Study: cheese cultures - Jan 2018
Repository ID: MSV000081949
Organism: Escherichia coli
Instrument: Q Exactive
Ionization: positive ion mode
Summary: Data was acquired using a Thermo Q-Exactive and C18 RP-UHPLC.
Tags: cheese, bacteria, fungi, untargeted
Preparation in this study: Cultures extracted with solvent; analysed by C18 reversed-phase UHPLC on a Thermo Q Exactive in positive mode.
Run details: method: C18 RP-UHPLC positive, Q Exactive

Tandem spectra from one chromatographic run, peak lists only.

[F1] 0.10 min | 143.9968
#m/z (Th);height
79.0180;11.9
84.9598;100.0
88.0232;7.6
97.0076;10.1
102.0130;3.1
102.9702;17.5
120.0236;38.3
120.9807;5.6
122.0192;53.2

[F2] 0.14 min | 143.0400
#m/z (Th);height
72.9373;4.2
78.9971;4.5
79.0180;18.4
84.9598;95.9
88.0231;9.5
97.0076;17.5
102.0130;7.5
102.9702;16.7
120.0235;100.0
120.9809;4.9

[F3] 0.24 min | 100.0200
#m/z (Th);height
56.9652;9.1
58.9982;70.1
59.9990;4.0
77.0085;49.4
79.0180;4.1
82.0139;100.0
83.0144;5.4
88.0041;3.2
95.0189;8.3

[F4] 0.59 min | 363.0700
#m/z (Th);height
62.9821;15.3
175.0456;94.5
193.0562;6.7
215.0377;3.5
287.0976;8.6
288.0803;4.2
297.0792;3.9
305.1078;100.0
306.1113;7.0
327.0902;4.3

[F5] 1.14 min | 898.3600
#m/z (Th);height
135.0417;19.0
152.0556;13.3
206.9827;30.0
224.9937;20.8
227.0089;91.2
279.1313;12.3
321.0512;17.1
335.0677;15.5
353.0770;20.2
368.0750;100.0

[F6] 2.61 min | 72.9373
#m/z (Th);height
55.0184;5.6
55.0548;100.0
55.9349;5.7
56.0501;3.7
56.0581;5.7
57.0578;28.2
72.9374;35.9

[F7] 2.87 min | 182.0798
#m/z (Th);height
56.9427;5.5
72.9374;51.6
90.9477;21.8
113.9637;100.0
130.9667;5.9
131.9743;49.4
136.0759;14.0
141.9587;29.1
148.9770;12.4
159.9692;41.6

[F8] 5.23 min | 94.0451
#m/z (Th);height
53.9979;3.5
62.0241;4.1
67.0546;5.1
71.0294;100.0
72.0282;4.8
80.0346;19.8

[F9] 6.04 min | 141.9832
#m/z (Th);height
56.9653;8.0
70.0128;21.0
79.0180;100.0
88.0232;50.9
100.0756;4.5
113.9637;3.4
118.9674;12.7
120.0237;3.1

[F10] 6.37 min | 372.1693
#m/z (Th);height
131.0015;8.3
229.1110;41.8
247.1215;100.0
265.1320;24.5
268.2631;32.1
269.2664;8.3
285.1368;25.5
303.1474;14.4
331.1424;43.4
349.1535;7.5

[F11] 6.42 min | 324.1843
#m/z (Th);height
265.1466;13.1
283.1575;100.0
284.1609;7.1
301.1681;89.7
306.1735;5.9
319.1782;20.2
324.1856;6.7

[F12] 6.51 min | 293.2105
#m/z (Th);height
55.0547;3.9
81.0701;3.8
84.9597;4.9
95.0856;4.2
109.0647;17.0
135.0808;4.3
247.2063;10.3
275.2002;21.5
276.2035;3.7
293.2083;100.0

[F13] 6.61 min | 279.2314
#m/z (Th);height
67.0546;69.7
80.9480;34.3
81.0700;92.7
95.0856;100.0
109.1009;48.4
121.1013;29.8
135.1169;29.7
204.0436;34.2
261.2209;27.1
279.2337;93.8

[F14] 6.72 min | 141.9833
#m/z (Th);height
56.9653;8.0
70.0129;19.3
79.0180;100.0
88.0232;50.6
100.0757;4.3
118.9674;15.1

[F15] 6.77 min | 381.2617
#m/z (Th);height
80.9479;8.1
146.0356;2.0
305.1788;2.2
322.1848;2.4
339.1896;9.6
340.1927;14.2
341.0594;9.6
341.2287;15.1
359.0685;19.2
381.2618;100.0

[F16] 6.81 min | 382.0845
#m/z (Th);height
281.1419;3.8
315.1902;10.9
341.0590;4.0
341.2299;100.0
359.0688;12.0

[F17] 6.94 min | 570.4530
#m/z (Th);height
61.9451;4.3
111.1347;5.5
184.0730;25.6
570.4496;100.0

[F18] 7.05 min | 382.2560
#m/z (Th);height
86.0602;2.1
95.0858;2.3
97.1281;1.6
121.1009;2.0
130.0502;1.6
135.1166;1.5
207.0005;1.6
207.2433;1.6
341.2055;5.5
382.2570;100.0

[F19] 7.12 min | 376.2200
#m/z (Th);height
241.1113;6.9
265.1111;9.4
283.1212;12.7
293.1787;5.7
311.1896;9.7
317.1777;42.1
335.1890;100.0
336.1924;10.8
353.1996;25.2
376.2182;4.5

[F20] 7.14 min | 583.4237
#m/z (Th);height
293.1780;30.3
311.1885;100.0
312.1922;6.7
329.1992;80.5
330.2034;8.4
334.2035;3.2
347.2112;16.7
352.2163;7.1
583.4275;14.5

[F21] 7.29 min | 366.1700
#m/z (Th);height
323.1297;10.7
325.1458;33.2
341.1416;8.2
343.1566;100.0
344.1610;8.1
349.2739;5.8
366.1726;15.0

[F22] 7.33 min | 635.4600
#m/z (Th);height
315.1911;7.8
319.1942;47.9
320.1977;3.6
337.2047;100.0
338.2085;10.1
355.2155;32.4
360.2208;5.3
378.2316;6.5

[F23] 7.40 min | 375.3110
#m/z (Th);height
204.0670;4.1
293.1790;5.8
311.1842;4.2
331.1363;4.0
333.1500;16.1
334.1720;18.3
335.1655;100.0
335.2013;4.9
339.1896;3.6
353.1741;29.7

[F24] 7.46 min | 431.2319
#m/z (Th);height
98.9753;8.9
131.0016;33.4
149.0122;100.0
167.0226;32.2
191.0226;39.4
311.2938;58.3
312.2985;21.2
343.2171;10.8
395.2740;8.4
431.2328;11.1

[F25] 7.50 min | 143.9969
#m/z (Th);height
56.9653;11.3
70.0128;21.1
79.0180;100.0
84.9597;6.1
88.0231;42.1
121.9661;8.1

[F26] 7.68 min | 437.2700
#m/z (Th);height
189.0055;12.4
203.0213;10.4
205.0860;32.5
233.1901;25.6
317.1779;16.8
335.1629;17.2
337.1822;100.0
355.1936;50.6
373.1884;75.5
396.2003;14.2

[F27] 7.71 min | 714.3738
#m/z (Th);height
88.9974;32.6
162.9070;11.1
273.1799;100.0
274.1831;7.9
376.1289;26.7
377.1302;4.1
390.1086;4.5
394.1379;6.8
420.1526;4.3
714.3745;17.7

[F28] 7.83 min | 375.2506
#m/z (Th);height
120.0805;36.2
166.0862;29.2
325.9893;6.1
375.2503;100.0

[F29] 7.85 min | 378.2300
#m/z (Th);height
80.9480;7.5
337.2047;26.1
343.2211;6.8
355.2157;100.0
356.2181;10.5
373.2259;29.1
378.2314;9.1

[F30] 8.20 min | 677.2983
#m/z (Th);height
89.0596;3.1
181.0257;6.6
409.1748;93.4
410.1780;8.4
471.1292;7.1
621.2338;16.7
677.2979;100.0
